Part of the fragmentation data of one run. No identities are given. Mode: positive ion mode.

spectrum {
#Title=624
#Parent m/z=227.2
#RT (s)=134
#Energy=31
ProductMz,Height
209.1,100
100.1,6
}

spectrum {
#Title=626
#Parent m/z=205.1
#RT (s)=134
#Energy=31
ProductMz,Height
188.1,100
}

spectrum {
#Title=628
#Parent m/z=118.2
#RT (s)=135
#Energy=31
ProductMz,Height
72.2,100
}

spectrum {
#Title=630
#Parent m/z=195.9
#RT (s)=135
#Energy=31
ProductMz,Height
163.9,100
178.1,3
154.1,3
}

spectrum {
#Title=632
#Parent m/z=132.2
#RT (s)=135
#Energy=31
ProductMz,Height
86.1,100
}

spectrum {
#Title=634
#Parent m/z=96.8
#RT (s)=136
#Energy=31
ProductMz,Height
79.1,100
69.2,83
55.2,37
68.5,9
67.2,6
82.3,3
}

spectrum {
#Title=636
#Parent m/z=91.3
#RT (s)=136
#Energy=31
ProductMz,Height
59.1,100
73.1,86
63.1,18
64.8,15
91.1,13
74.1,13
60.3,5
}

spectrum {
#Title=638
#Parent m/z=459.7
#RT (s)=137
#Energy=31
ProductMz,Height
450.6,100
156.1,52
446.2,42
368.1,41
443.2,34
427.3,19
412.3,15
377.2,12
450.0,9
413.2,7
358.4,7
395.2,6
393.6,5
440.6,4
341.1,3
438.4,3
442.0,3
406.9,3
410.7,3
}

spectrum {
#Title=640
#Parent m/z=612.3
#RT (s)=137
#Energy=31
ProductMz,Height
574.7,100
600.4,55
594.3,19
569.3,16
526.5,14
508.2,12
601.4,10
554.5,9
560.5,9
561.2,9
490.2,9
377.1,6
551.4,6
557.0,6
556.2,6
575.9,6
566.4,5
592.1,5
280.3,4
550.3,4
507.0,4
451.2,4
356.1,4
462.3,4
565.3,3
471.8,3
563.5,3
355.1,3
}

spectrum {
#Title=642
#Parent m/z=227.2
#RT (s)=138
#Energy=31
ProductMz,Height
209.2,100
100.1,5
}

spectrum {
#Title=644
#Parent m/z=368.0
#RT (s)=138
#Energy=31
ProductMz,Height
353.4,100
350.2,19
303.8,13
269.0,8
235.9,8
354.3,6
349.1,3
}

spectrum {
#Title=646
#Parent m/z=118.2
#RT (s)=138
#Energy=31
ProductMz,Height
72.1,100
}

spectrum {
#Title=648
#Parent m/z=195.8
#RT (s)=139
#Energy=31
ProductMz,Height
163.9,100
178.1,5
177.1,5
154.2,3
}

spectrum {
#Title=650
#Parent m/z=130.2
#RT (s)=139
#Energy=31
ProductMz,Height
74.2,100
130.2,48
57.1,17
75.2,4
}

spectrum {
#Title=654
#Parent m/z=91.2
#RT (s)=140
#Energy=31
ProductMz,Height
59.1,100
91.1,60
62.9,60
72.1,45
73.0,17
74.0,10
60.4,8
}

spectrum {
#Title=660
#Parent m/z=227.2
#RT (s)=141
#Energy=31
ProductMz,Height
209.2,100
100.2,4
}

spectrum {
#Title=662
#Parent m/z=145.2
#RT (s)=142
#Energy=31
ProductMz,Height
85.1,100
127.1,49
88.1,8
86.2,8
103.2,5
}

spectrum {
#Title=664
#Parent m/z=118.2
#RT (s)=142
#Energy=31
ProductMz,Height
72.1,100
}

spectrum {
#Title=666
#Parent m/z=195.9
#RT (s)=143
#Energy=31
ProductMz,Height
163.9,100
178.0,3
}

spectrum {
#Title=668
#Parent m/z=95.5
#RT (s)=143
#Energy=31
ProductMz,Height
67.2,100
63.1,16
95.2,12
68.4,7
}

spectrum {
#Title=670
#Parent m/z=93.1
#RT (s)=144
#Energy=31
ProductMz,Height
75.1,100
77.2,10
74.1,7
61.1,6
}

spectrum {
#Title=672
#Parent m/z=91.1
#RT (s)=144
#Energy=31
ProductMz,Height
72.2,100
73.2,52
59.1,34
74.2,14
62.1,7
71.2,5
55.1,4
}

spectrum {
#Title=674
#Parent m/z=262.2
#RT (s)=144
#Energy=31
ProductMz,Height
244.1,100
216.1,36
205.1,34
245.1,6
188.2,6
130.1,5
159.1,5
132.1,5
}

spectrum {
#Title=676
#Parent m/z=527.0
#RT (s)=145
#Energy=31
ProductMz,Height
515.0,100
475.2,8
483.9,7
490.3,7
423.4,5
508.3,3
}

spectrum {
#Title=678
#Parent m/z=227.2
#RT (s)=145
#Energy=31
ProductMz,Height
209.2,100
100.1,6
114.1,4
210.2,3
}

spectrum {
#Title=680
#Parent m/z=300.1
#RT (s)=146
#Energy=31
ProductMz,Height
283.2,100
}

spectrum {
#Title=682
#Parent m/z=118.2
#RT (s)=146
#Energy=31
ProductMz,Height
72.1,100
}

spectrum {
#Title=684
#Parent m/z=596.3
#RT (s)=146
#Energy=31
ProductMz,Height
460.7,100
502.0,85
488.0,55
526.0,25
452.4,19
492.9,12
502.9,10
583.2,7
527.2,6
493.9,4
403.8,4
479.0,4
395.0,4
438.3,3
489.0,3
}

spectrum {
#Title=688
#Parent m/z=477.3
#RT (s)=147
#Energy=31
ProductMz,Height
460.6,100
394.9,42
341.4,26
452.2,23
403.9,19
438.4,16
462.0,16
380.8,14
453.0,13
215.1,13
467.7,11
169.1,10
443.4,9
386.1,7
464.2,6
396.0,6
402.8,6
330.8,5
345.3,5
372.1,5
249.2,4
463.2,4
468.3,4
429.6,4
187.2,4
434.5,3
349.8,3
387.0,3
439.7,3
458.3,3
430.5,3
}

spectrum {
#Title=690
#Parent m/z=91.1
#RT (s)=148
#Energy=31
ProductMz,Height
59.0,100
72.1,80
73.2,61
63.1,30
91.3,10
62.1,7
61.0,5
60.2,4
}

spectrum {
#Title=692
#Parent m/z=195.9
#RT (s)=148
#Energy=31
ProductMz,Height
163.9,100
167.1,5
178.1,4
177.1,3
}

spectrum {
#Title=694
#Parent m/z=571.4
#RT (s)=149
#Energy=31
ProductMz,Height
460.6,100
452.4,76
438.4,48
525.9,13
443.5,12
402.9,12
453.4,6
429.6,4
439.3,4
354.2,3
526.7,3
444.3,3
}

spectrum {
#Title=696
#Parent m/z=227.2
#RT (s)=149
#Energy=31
ProductMz,Height
209.2,100
100.2,6
}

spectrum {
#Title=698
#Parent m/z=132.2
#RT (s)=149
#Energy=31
ProductMz,Height
86.1,100
}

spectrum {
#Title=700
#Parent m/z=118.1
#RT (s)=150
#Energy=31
ProductMz,Height
72.1,100
}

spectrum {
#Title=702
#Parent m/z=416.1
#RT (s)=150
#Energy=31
ProductMz,Height
399.0,100
343.1,4
}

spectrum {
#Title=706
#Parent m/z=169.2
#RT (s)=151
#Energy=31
ProductMz,Height
151.0,100
152.1,12
}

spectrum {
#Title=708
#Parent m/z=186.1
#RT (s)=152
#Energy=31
ProductMz,Height
110.1,100
167.1,33
111.1,14
169.1,11
168.1,9
156.9,4
}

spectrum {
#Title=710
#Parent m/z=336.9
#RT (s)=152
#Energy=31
ProductMz,Height
295.1,100
319.2,44
310.2,30
278.2,26
309.1,22
291.3,16
318.2,14
320.2,14
290.1,14
304.3,14
308.1,13
307.2,10
264.2,10
321.7,10
188.1,9
292.3,9
293.2,8
277.3,7
280.0,7
195.2,7
132.2,7
302.2,6
265.3,6
266.2,5
296.0,5
212.2,4
137.1,4
237.0,4
305.3,4
194.2,4
251.6,3
162.0,3
274.3,3
186.9,3
}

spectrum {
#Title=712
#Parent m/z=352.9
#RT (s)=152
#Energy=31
ProductMz,Height
311.1,100
214.1,97
216.1,93
294.2,48
335.2,38
215.1,37
202.1,23
232.0,22
123.1,20
162.1,20
334.1,19
233.1,19
312.1,16
336.3,16
324.4,15
325.2,15
217.1,15
234.1,15
333.2,14
169.1,13
282.1,13
185.1,11
322.1,11
213.1,11
326.2,11
306.4,10
122.2,8
270.2,8
124.1,8
308.1,8
296.2,7
204.1,7
331.2,7
212.0,6
309.2,6
205.1,6
}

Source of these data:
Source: Rattus norvegicus
MS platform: Thermo Q Exactive Orbitrap
Material: brain tissue
Method: positive mode, reversed phase C18-PFP
Run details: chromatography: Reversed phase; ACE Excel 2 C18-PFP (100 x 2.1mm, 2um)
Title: Cocaine administration and withdrawal
